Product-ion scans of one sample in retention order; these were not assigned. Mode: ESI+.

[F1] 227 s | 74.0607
50.297 (4), 50.991 (4), 51.609 (4), 51.708 (4), 52.745 (4), 55.537 (5), 56.050 (74), 56.309 (4), 57.034 (19), 58.719 (4), 63.320 (4), 65.159 (4), 65.351 (5), 65.978 (5), 74.061 (100)

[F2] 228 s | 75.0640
55.049 (4), 56.966 (26), 57.045 (64), 57.054 (55), 58.029 (100), 60.890 (3), 61.753 (3), 65.099 (4), 73.384 (4), 75.064 (58)

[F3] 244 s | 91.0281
56.965 (100), 61.029 (4), 65.039 (11), 68.012 (7), 72.938 (19)

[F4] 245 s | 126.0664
56.965 (17), 71.953 (3), 84.056 (3), 84.960 (100), 85.051 (1), 102.971 (16), 108.045 (1), 120.981 (5)

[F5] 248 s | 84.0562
56.050 (28), 67.030 (1), 69.964 (1), 84.056 (100)

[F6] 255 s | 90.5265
56.965 (100), 70.013 (5), 79.018 (10)

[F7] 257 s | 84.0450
56.050 (21), 67.055 (1), 84.045 (100)

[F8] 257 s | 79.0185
50.417 (1), 56.966 (100), 58.505 (11), 61.011 (2), 63.998 (8), 66.342 (1), 67.511 (31), 74.622 (1), 76.516 (3), 79.018 (3), 79.022 (13)

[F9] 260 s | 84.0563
56.050 (31), 67.030 (1), 67.055 (1), 84.056 (100)

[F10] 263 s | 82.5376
55.055 (4), 56.050 (2), 61.011 (2), 62.024 (21), 65.945 (2), 71.030 (100), 72.089 (2), 80.035 (6)

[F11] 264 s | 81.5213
53.039 (5), 56.965 (100), 72.078 (4), 79.055 (17)

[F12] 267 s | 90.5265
56.966 (100), 70.013 (4), 72.938 (2), 74.976 (1), 79.018 (12), 88.024 (1)

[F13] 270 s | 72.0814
53.039 (1), 55.019 (3), 55.055 (46), 56.050 (1), 56.897 (1), 57.058 (17), 58.895 (1), 60.046 (1), 72.081 (100)

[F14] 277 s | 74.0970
55.935 (1), 56.050 (33), 57.034 (10), 57.071 (2), 62.066 (1), 69.935 (1), 74.097 (100)

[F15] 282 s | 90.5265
56.966 (100), 70.013 (4), 72.938 (10), 79.018 (11)

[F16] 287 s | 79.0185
53.039 (1), 56.516 (1), 56.966 (100), 57.347 (1), 58.505 (7), 61.011 (4), 63.998 (13), 67.511 (30), 74.976 (1), 76.516 (4), 79.019 (2), 79.022 (15)

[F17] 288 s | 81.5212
56.966 (100), 65.039 (6), 68.093 (6), 79.055 (21)

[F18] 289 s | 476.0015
56.965 (57), 84.960 (6), 88.937 (12), 97.968 (11), 98.976 (63), 116.986 (26), 118.948 (10), 134.997 (6), 185.990 (21), 202.021 (35), 220.031 (12), 234.002 (11), 244.031 (20), 252.004 (12), 260.026 (47), 278.037 (100), 294.014 (8), 396.055 (9)

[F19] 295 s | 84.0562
56.050 (28), 67.030 (1), 84.056 (100)

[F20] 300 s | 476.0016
56.966 (98), 84.960 (12), 88.937 (15), 97.968 (12), 98.976 (90), 116.986 (38), 118.948 (11), 185.990 (26), 202.021 (53), 204.000 (11), 220.031 (20), 234.002 (14), 244.032 (22), 252.003 (11), 260.026 (63), 278.037 (100), 294.014 (8), 396.055 (16)

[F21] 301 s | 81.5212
52.947 (5), 56.966 (100), 62.894 (5), 70.013 (5), 76.934 (6), 79.055 (17)

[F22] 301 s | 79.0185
56.965 (100), 58.019 (1), 58.505 (9), 60.314 (1), 60.922 (1), 61.011 (2), 61.873 (1), 63.612 (1), 63.998 (8), 64.538 (1), 65.075 (1), 67.511 (31), 71.516 (2), 74.976 (1), 76.516 (4), 79.018 (4), 79.022 (11)

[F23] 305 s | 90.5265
56.965 (100), 70.013 (5), 72.938 (3), 74.976 (1), 79.018 (13)

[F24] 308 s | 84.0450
53.003 (1), 56.050 (18), 67.055 (1), 84.045 (100)

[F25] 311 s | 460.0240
101.009 (12), 119.019 (13), 131.019 (17), 140.056 (16), 158.066 (10), 186.043 (27), 204.054 (55), 217.038 (16), 218.028 (36), 220.049 (14), 236.026 (17), 244.049 (15), 262.059 (100), 278.037 (12), 346.081 (8), 362.058 (10), 364.091 (16), 380.081 (12)

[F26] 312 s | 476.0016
56.965 (79), 88.937 (16), 97.968 (13), 98.976 (73), 116.986 (37), 118.948 (12), 185.990 (24), 202.021 (53), 204.000 (10), 220.032 (13), 233.993 (9), 234.002 (17), 244.032 (26), 252.003 (11), 260.026 (62), 278.037 (100), 294.014 (12), 396.055 (13)

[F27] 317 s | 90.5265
56.965 (100), 70.013 (4), 72.938 (4), 79.018 (12), 88.024 (2)

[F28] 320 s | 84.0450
56.050 (22), 67.055 (1), 84.045 (100)

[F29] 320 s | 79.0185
54.616 (2), 56.965 (100), 58.505 (10), 59.904 (2), 62.136 (1), 63.998 (9), 66.281 (2), 67.511 (30), 72.948 (2), 74.103 (2), 74.976 (2), 76.516 (6), 79.022 (14)

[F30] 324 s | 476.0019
56.965 (93), 88.937 (18), 97.968 (14), 98.976 (90), 116.986 (41), 118.948 (13), 134.997 (9), 185.990 (26), 202.021 (56), 204.000 (11), 220.031 (18), 234.002 (11), 244.031 (25), 252.003 (12), 260.026 (59), 278.037 (100), 294.014 (11), 396.055 (14)

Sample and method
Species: Arabidopsis thaliana
Instrument: Q Exactive
Method: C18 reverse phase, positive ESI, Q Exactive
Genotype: sulfotransferase 2a mutant
Material: leaves
Time: 3 h after wounding
Setting: ambient light
Extract: methanol-water (1:1)
Treatment: wounding
Project: Athaliana WT mutant 0-6h positive mode
Accession: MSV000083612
